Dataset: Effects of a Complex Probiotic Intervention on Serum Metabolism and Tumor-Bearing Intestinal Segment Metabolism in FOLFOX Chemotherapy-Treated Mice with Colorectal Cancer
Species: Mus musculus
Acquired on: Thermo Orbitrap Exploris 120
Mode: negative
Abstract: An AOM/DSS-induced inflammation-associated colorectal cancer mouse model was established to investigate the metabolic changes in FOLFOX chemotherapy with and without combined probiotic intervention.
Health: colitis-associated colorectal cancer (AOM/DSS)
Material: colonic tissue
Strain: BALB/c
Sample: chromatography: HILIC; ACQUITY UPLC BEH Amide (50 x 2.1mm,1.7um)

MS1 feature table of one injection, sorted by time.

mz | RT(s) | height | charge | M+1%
160.993 | 91 | 8.4e4 | - | -
215.991 | 91 | 8.2e4 | - | -
155.983 | 92 | 3.5e5 | - | -
276.071 | 92 | 1.5e5 | - | -
406.826 | 92 | 1.4e5 | - | -
379.807 | 92 | 1.4e5 | - | -
245.984 | 92 | 1.2e5 | - | -
381.804 | 92 | 1.2e5 | - | -
390.852 | 92 | 1.1e5 | - | -
157.980 | 92 | 1.1e5 | - | -
148.970 | 92 | 1.1e5 | - | -
417.871 | 92 | 8.2e4 | - | -
225.926 | 93 | 6.1e5 | - | -
98.020 | 93 | 2.5e5 | - | -
219.038 | 93 | 2.2e5 | - | -
257.042 | 93 | 1.6e5 | - | -
284.061 | 93 | 1.4e5 | - | -
297.152 | 93 | 1.2e5 | - | -
422.800 | 93 | 1.1e5 | - | -
433.845 | 93 | 1.1e5 | - | -
478.329 | 93 | 8.7e4 | - | -
162.042 | 93 | 8.3e4 | - | -
242.996 | 93 | 1.0e6 | 1 | 10
221.066 | 93 | 4.2e5 | - | -
263.139 | 93 | 1.6e5 | - | -
476.312 | 93 | 1.2e5 | - | -
224.048 | 94 | 1.1e5 | - | -
868.607 | 94 | 8.4e4 | - | -
224.961 | 95 | 7.0e5 | - | -
141.980 | 95 | 3.0e5 | - | -
240.935 | 95 | 2.9e5 | - | -
261.127 | 95 | 2.0e5 | - | -
197.942 | 95 | 1.5e5 | - | -
283.255 | 95 | 1.1e5 | - | -
316.034 | 95 | 1.0e5 | - | -
188.012 | 95 | 9.6e4 | - | -
437.169 | 95 | 8.7e4 | - | -
180.027 | 95 | 6.3e5 | - | -
102.031 | 95 | 3.6e5 | - | -
458.347 | 95 | 2.7e5 | - | -
524.317 | 95 | 2.5e5 | - | -
546.299 | 95 | 1.3e5 | - | -
489.281 | 95 | 8.9e4 | - | -
178.050 | 96 | 5.4e5 | - | -
182.075 | 96 | 2.9e5 | - | -
241.039 | 96 | 2.6e5 | - | -
443.255 | 96 | 2.1e5 | - | -
143.071 | 96 | 1.5e5 | - | -
192.033 | 96 | 1.3e5 | - | -
161.913 | 96 | 1.3e5 | - | -
243.036 | 96 | 1.1e5 | - | -
308.052 | 96 | 1.0e5 | - | -
184.097 | 96 | 8.7e4 | - | -
872.648 | 97 | 1.1e6 | 1 | 50
223.075 | 97 | 1.1e6 | - | -
467.299 | 97 | 1.0e6 | 1 | 26
871.688 | 97 | 7.7e5 | 1 | 44
407.279 | 97 | 7.6e5 | 1 | 29
874.661 | 97 | 6.5e5 | 1 | 49
847.637 | 97 | 5.1e5 | 1 | 49
188.092 | 97 | 4.4e5 | - | -
268.059 | 97 | 3.9e5 | - | -
265.084 | 97 | 2.8e5 | - | -
450.297 | 97 | 2.5e5 | - | -
180.033 | 97 | 1.9e5 | - | -
503.266 | 97 | 1.9e5 | - | -
470.275 | 97 | 1.7e5 | - | -
284.033 | 97 | 1.7e5 | - | -
185.038 | 97 | 1.5e5 | - | -
375.107 | 97 | 1.5e5 | - | -
957.624 | 97 | 1.3e5 | - | -
270.046 | 97 | 1.3e5 | - | -
908.683 | 97 | 1.2e5 | - | -
257.014 | 97 | 1.1e5 | - | -
304.095 | 97 | 9.9e4 | - | -
139.092 | 97 | 8.9e4 | - | -
930.603 | 97 | 8.2e4 | - | -
845.627 | 97 | 6.7e5 | 1 | 82
867.657 | 97 | 4.2e5 | 1 | 64
870.631 | 97 | 3.3e5 | - | -
176.038 | 97 | 2.6e5 | - | -
843.612 | 97 | 1.9e5 | - | -
198.975 | 97 | 1.4e5 | - | -
973.596 | 97 | 9.4e4 | - | -
217.061 | 97 | 9.2e4 | - | -
843.658 | 98 | 3.5e5 | 1 | 54
766.571 | 98 | 2.3e5 | - | -
764.597 | 98 | 1.7e5 | - | -
243.027 | 98 | 1.4e5 | - | -
739.550 | 98 | 1.4e5 | - | -
253.038 | 98 | 1.1e5 | - | -
275.044 | 98 | 8.8e4 | - | -
215.032 | 98 | 8.1e4 | - | -
333.111 | 99 | 4.6e5 | - | -
396.106 | 99 | 3.1e5 | - | -
841.641 | 99 | 3.0e5 | 1 | 60
844.616 | 99 | 2.8e5 | - | -
321.067 | 99 | 1.8e5 | - | -
195.932 | 99 | 1.7e5 | - | -
179.955 | 99 | 1.6e5 | - | -
817.597 | 99 | 1.4e5 | - | -
248.079 | 99 | 1.3e5 | - | -
172.097 | 99 | 1.2e5 | - | -
143.991 | 99 | 4.7e5 | - | -
273.006 | 99 | 4.2e5 | - | -
117.055 | 100 | 6.9e5 | - | -
815.625 | 100 | 6.5e5 | 1 | 48
818.600 | 100 | 5.1e5 | 1 | 55
199.037 | 100 | 4.9e5 | - | -
206.974 | 100 | 3.5e5 | - | -
235.973 | 100 | 2.9e5 | - | -
227.201 | 100 | 2.8e5 | - | -
218.005 | 100 | 2.5e5 | - | -
222.951 | 100 | 2.3e5 | - | -
163.060 | 100 | 2.1e5 | - | -
119.016 | 100 | 1.9e5 | - | -
201.034 | 100 | 1.7e5 | - | -
95.976 | 100 | 1.5e5 | - | -
258.072 | 100 | 1.4e5 | - | -
178.978 | 100 | 1.1e5 | - | -
817.643 | 100 | 1.1e5 | - | -
136.991 | 100 | 8.2e4 | - | -
203.022 | 101 | 5.6e5 | - | -
240.035 | 101 | 4.6e5 | - | -
172.957 | 101 | 3.9e5 | - | -
192.958 | 101 | 2.6e5 | - | -
256.012 | 101 | 2.4e5 | - | -
138.016 | 101 | 1.8e5 | - | -
243.898 | 101 | 1.7e5 | - | -
159.965 | 101 | 1.7e5 | - | -
294.049 | 101 | 1.5e5 | - | -
159.029 | 101 | 3.5e5 | - | -
296.099 | 101 | 2.5e5 | - | -
176.980 | 101 | 2.2e5 | - | -
72.009 | 101 | 1.9e5 | - | -
285.206 | 101 | 1.7e5 | - | -
101.980 | 101 | 1.7e5 | - | -
372.246 | 101 | 9.6e4 | - | -
194.955 | 101 | 9.0e4 | - | -
789.610 | 102 | 1.1e6 | 1 | 42
792.583 | 102 | 7.7e5 | 1 | 44
236.991 | 102 | 4.4e5 | - | -
275.031 | 102 | 3.8e5 | - | -
203.999 | 102 | 2.8e5 | - | -
98.021 | 102 | 2.6e5 | - | -
789.573 | 102 | 1.9e5 | - | -
272.056 | 102 | 1.9e5 | - | -
148.043 | 102 | 1.8e5 | - | -
248.012 | 102 | 1.8e5 | - | -
631.372 | 102 | 1.7e5 | - | -
380.027 | 102 | 1.7e5 | - | -
299.005 | 102 | 1.7e5 | - | -
283.027 | 102 | 1.6e5 | - | -
291.005 | 102 | 1.6e5 | - | -
826.605 | 102 | 1.5e5 | - | -
97.040 | 102 | 1.4e5 | - | -
869.598 | 102 | 1.4e5 | - | -
234.975 | 102 | 1.3e5 | - | -
184.061 | 102 | 1.2e5 | - | -
404.116 | 102 | 1.0e5 | - | -
220.995 | 102 | 1.0e5 | - | -
532.375 | 103 | 5.4e5 | - | -
219.977 | 103 | 4.8e5 | - | -
544.375 | 103 | 4.5e5 | 1 | 33
405.263 | 103 | 4.3e5 | 1 | 32
99.006 | 103 | 4.2e5 | - | -
453.153 | 103 | 3.0e5 | - | -
253.048 | 103 | 2.4e5 | - | -
429.060 | 103 | 1.7e5 | - | -
142.050 | 103 | 1.7e5 | - | -
327.133 | 103 | 1.6e5 | - | -
382.079 | 103 | 1.5e5 | - | -
346.053 | 103 | 1.1e5 | - | -
115.039 | 103 | 6.8e5 | - | -
386.074 | 103 | 6.7e5 | - | -
849.530 | 103 | 6.3e5 | 1 | 48
196.001 | 103 | 4.7e5 | - | -
865.504 | 103 | 4.4e5 | 1 | 47
822.510 | 103 | 3.7e5 | 1 | 56
159.056 | 103 | 3.5e5 | - | -
154.947 | 103 | 3.3e5 | - | -
154.050 | 103 | 2.5e5 | - | -
838.485 | 103 | 2.2e5 | - | -
231.044 | 103 | 1.8e5 | - | -
197.056 | 103 | 1.6e5 | - | -
294.039 | 103 | 1.6e5 | - | -
835.510 | 103 | 1.5e5 | - | -
197.807 | 103 | 1.5e5 | - | -
592.396 | 103 | 1.5e5 | - | -
241.216 | 103 | 1.4e5 | - | -
195.810 | 103 | 1.1e5 | - | -
185.056 | 103 | 9.8e4 | - | -
152.071 | 103 | 9.0e4 | - | -
800.589 | 104 | 7.5e5 | 1 | 43
843.583 | 104 | 7.1e5 | 1 | 44
735.518 | 104 | 6.9e5 | 1 | 66
142.025 | 104 | 4.6e5 | - | -
859.555 | 104 | 4.5e5 | - | -
114.019 | 104 | 3.9e5 | - | -
630.374 | 104 | 3.7e5 | - | -
